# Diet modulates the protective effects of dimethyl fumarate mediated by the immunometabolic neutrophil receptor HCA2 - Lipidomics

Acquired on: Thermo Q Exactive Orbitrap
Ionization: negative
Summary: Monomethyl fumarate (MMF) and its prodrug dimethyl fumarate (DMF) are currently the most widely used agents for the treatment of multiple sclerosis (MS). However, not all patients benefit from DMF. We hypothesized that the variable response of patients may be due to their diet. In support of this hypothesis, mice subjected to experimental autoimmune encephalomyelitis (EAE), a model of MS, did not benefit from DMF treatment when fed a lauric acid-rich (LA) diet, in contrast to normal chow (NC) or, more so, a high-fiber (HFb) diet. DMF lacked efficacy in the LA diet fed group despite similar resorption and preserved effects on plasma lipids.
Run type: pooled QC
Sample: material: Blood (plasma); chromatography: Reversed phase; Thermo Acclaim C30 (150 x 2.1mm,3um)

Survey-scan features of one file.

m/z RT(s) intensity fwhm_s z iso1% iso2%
1225.7384 459 1.4e5 11 - - -
1828.0411 459 1.4e5 15 1 118 -
1785.0546 459 1.1e5 15 - - -
833.5632 459 9.4e4 15 - - -
1896.0279 459 8.4e4 15 - - -
1820.0173 459 7.2e4 15 - - -
912.5584 459 7.1e4 15 - - -
1939.0139 459 7.0e4 18 - - -
786.5074 463 7.2e5 13 1 47 -
1742.0725 463 6.1e5 25 1 109 -
361.1630 463 4.5e5 65 1 14 -
559.4731 463 4.0e5 18 1 36 -
1810.0677 463 3.8e5 19 1 108 -
1556.0876 463 3.7e5 18 - - -
1878.0535 463 2.6e5 13 1 112 -
867.5500 463 2.2e5 13 - - -
976.5059 463 1.8e5 16 - - -
1760.0532 463 1.8e5 15 1 117 -
2363.6440 463 1.5e5 25 - - -
1947.0414 463 1.3e5 19 - - -
2431.6273 463 1.0e5 22 - - -
1258.4836 463 1.0e5 13 - - -
1014.4624 463 9.2e4 11 - - -
796.5144 465 6.1e5 14 1 53 -
864.5751 465 5.7e5 14 1 54 -
1792.0953 465 5.7e5 10 1 98 -
1122.5096 465 4.8e5 16 1 52 16
1861.0844 465 3.7e5 10 - - -
1190.4966 465 3.4e5 16 - - -
894.5870 465 3.4e5 16 1 62 -
840.5310 465 3.2e5 16 1 56 -
932.5637 465 1.9e5 16 - - -
1648.0751 465 1.8e5 21 1 113 -
1064.4796 465 1.8e5 14 - - -
2616.5994 465 1.6e5 26 1 100 -
1132.4666 465 1.2e5 18 - - -
745.5034 465 1.1e5 19 - - -
1835.0674 465 8.5e4 15 - - -
862.5618 470 3.6e5 22 1 62 -
1630.1049 470 2.2e5 19 1 105 -
1698.0928 470 1.9e5 18 - - -
1766.0779 470 1.8e5 18 - - -
1784.0516 470 1.2e5 18 - - -
1613.0614 473 7.6e5 13 1 89 -
1740.0262 473 6.4e5 9 - - -
703.5397 473 6.4e5 13 - - -
1732.0687 473 6.1e5 13 - - -
1129.4685 473 6.0e5 9 - - -
1682.0525 473 4.5e5 13 - - -
960.5192 473 4.3e5 19 - - -
893.5344 473 3.9e5 16 - - -
1808.0120 473 3.5e5 9 - - -
1749.0342 473 3.3e5 16 - - -
808.5500 473 2.2e5 16 - - -
942.4962 473 2.0e5 12 - - -
983.4624 473 1.9e5 19 - - -
939.5220 473 1.5e5 19 - - -
2649.5715 473 1.4e5 16 - - -
2599.5792 473 1.2e5 16 1 99 -
2707.5598 473 1.1e5 26 - - -
2606.5869 473 1.1e5 23 - - -
583.4939 473 9.1e4 21 - - -
602.4823 475 5.6e5 12 - - -
771.5189 475 4.6e5 13 1 45 -
1843.0369 475 4.2e5 12 1 116 -
1650.0917 475 3.6e5 23 1 109 47
2420.6257 475 3.1e5 12 - - -
2519.5749 475 2.6e5 12 - - -
2521.5861 475 2.5e5 23 1 70 78
1911.0250 475 2.1e5 9 1 105 65
2545.5879 475 2.1e5 12 1 126 -
1764.0351 475 2.0e5 13 1 102 -
2624.5825 475 1.9e5 12 1 122 -
2614.5638 475 1.8e5 20 1 94 -
2445.6304 475 1.8e5 16 - - -
2497.5891 475 1.7e5 16 1 133 -
2589.5666 475 1.7e5 13 1 124 -
2682.5533 475 1.4e5 16 - - -
1836.0798 475 1.2e5 29 - - -
2414.6673 475 1.1e5 19 - - -
2672.5588 475 1.0e5 19 - - -
2540.5980 475 9.8e4 29 - - -
1877.0007 475 9.3e4 23 - - -
2659.5575 475 8.6e4 26 - - -
840.5777 479 7.4e5 16 1 64 -
1632.1184 479 6.0e5 16 1 99 50
1582.1029 479 5.6e5 19 1 94 52
870.5865 479 5.0e5 16 1 56 -
816.5314 479 4.1e5 13 1 53 41
1700.1076 479 3.7e5 16 1 83 -
1768.0895 479 2.9e5 16 1 109 -
2514.6177 479 2.6e5 13 - - -
843.5503 479 2.6e5 13 - - -
2488.6107 479 2.4e5 12 - - -
2556.5988 479 2.4e5 16 - - -
693.4723 479 2.1e5 10 - - -
713.4959 479 2.0e5 13 - - -
1880.0699 479 2.0e5 16 1 101 55
1108.4644 479 1.9e5 17 1 53 -
2364.6501 479 1.4e5 22 - - -
2652.6009 479 1.4e5 13 - - -
1051.4501 479 1.3e5 19 - - -
1787.0711 479 1.3e5 29 - - -
2661.5973 479 1.2e5 26 - - -
1792.0502 479 1.2e5 13 - - -
2596.6152 479 1.2e5 20 - - -
790.5063 479 1.1e5 13 - - -
1855.0560 479 9.3e4 26 - - -
1733.0803 482 8.3e5 16 1 90 56
1019.5102 482 6.7e5 17 1 54 -
1801.0648 482 4.5e5 19 1 91 66
1812.0811 482 3.8e5 16 1 116 69
826.4967 482 3.8e5 13 - - -
1719.0720 482 3.1e5 29 1 56 -
1869.0523 482 2.9e5 19 1 79 41
968.5627 482 2.3e5 17 1 59 -
972.4901 482 2.3e5 17 - - -
908.5640 482 1.9e5 17 - - -
1155.4831 482 1.9e5 13 - - -
753.5259 482 1.7e5 10 - - -
976.5512 482 1.3e5 20 - - -
1937.0383 482 1.3e5 19 1 120 53
2640.5788 482 1.2e5 16 - - -
1036.5516 482 1.2e5 13 - - -
1948.0495 482 1.0e5 33 1 120 -
938.5746 482 1.0e5 20 - - -
941.4918 482 7.8e4 20 - - -
1006.5621 482 7.6e4 17 - - -
1615.0729 486 6.9e5 23 1 88 51
1098.5106 486 4.7e5 26 1 49 19
1683.0558 486 3.9e5 33 1 91 57
1087.4981 486 3.3e5 17 1 66 -
782.4992 486 2.6e5 14 - - -
1166.4987 486 2.4e5 23 1 66 -
1040.4807 486 2.3e5 17 1 77 -
1751.0430 486 2.1e5 26 1 127 -
1820.0400 486 1.7e5 14 1 61 -
830.4960 486 1.6e5 17 - - -
880.5331 486 1.5e5 13 - - -
405.1892 486 1.4e5 54 - - -
1589.0623 486 1.1e5 17 - - -
969.4943 489 6.9e5 14 1 58 -
1037.4822 489 3.9e5 14 1 56 -
1234.4849 489 1.3e5 23 1 57 -
804.5188 492 2.0e5 20 1 62 -
888.5020 495 6.6e5 13 - - -
1004.5083 495 6.4e5 13 1 48 -
784.5509 495 5.9e5 16 1 45 -
995.5102 495 3.9e5 17 - - -
1786.0671 495 1.2e5 42 - - -
1922.0413 495 8.3e4 13 - - -
1897.0426 495 6.9e4 13 - - -
1222.7855 498 6.9e5 9 - - -
860.5796 498 2.1e5 18 - - -
1054.5225 502 6.7e5 13 1 54 -
1742.0807 502 2.8e5 15 - - -
1571.1052 502 2.2e5 15 1 76 -
794.5546 502 2.2e5 19 - - -
1632.1197 505 7.4e5 17 1 108 98
2529.6528 505 6.8e5 13 1 137 -
1794.1019 505 6.3e5 17 1 58 -
1674.0942 505 5.0e5 13 1 98 -
2599.6484 505 4.2e5 13 - - -
867.5494 505 4.1e5 26 - - -
2494.6477 505 4.0e5 13 1 186 100
1595.1092 505 3.9e5 10 - - -
1757.0862 505 2.9e5 20 - - -
932.5646 505 2.9e5 26 - - -
810.5664 505 2.8e5 15 - - -
1620.1203 505 2.8e5 19 - - -
2440.6802 505 2.8e5 34 - - -
2597.6342 505 2.5e5 13 - - -
789.5861 505 1.5e5 30 - - -
1570.1087 505 1.2e5 23 - - -
1518.1215 508 8.0e5 17 1 99 -
840.5334 508 7.2e5 17 1 49 36
2323.6711 508 6.9e5 13 - - -
2325.6798 508 6.0e5 13 - - -
602.4827 508 5.9e5 17 1 41 -
688.4933 508 4.7e5 17 - - -
996.4906 508 3.4e5 19 1 50 -
780.5196 508 3.3e5 17 - - -
791.4837 508 3.1e5 17 - - -
1529.1272 508 3.0e5 13 1 137 -
791.5877 508 2.6e5 13 1 81 -
1665.0943 508 2.6e5 27 - - -
737.5378 508 2.5e5 14 - - -
791.5981 508 2.0e5 17 - - -
2376.6576 508 1.9e5 13 - - -
2403.6683 508 1.4e5 13 - - -
2488.6874 511 6.4e5 14 - - -
2385.6952 511 6.4e5 17 - - -
745.5035 511 5.7e5 13 1 52 -
820.5723 511 5.1e5 24 1 83 -
2453.6775 511 3.6e5 17 1 64 62
2490.6864 511 3.5e5 13 - - -
1587.1090 511 3.0e5 19 - - -
806.5345 511 2.5e5 13 - - -
890.5924 515 4.9e5 17 1 47 -
1648.1335 515 3.9e5 13 - - -
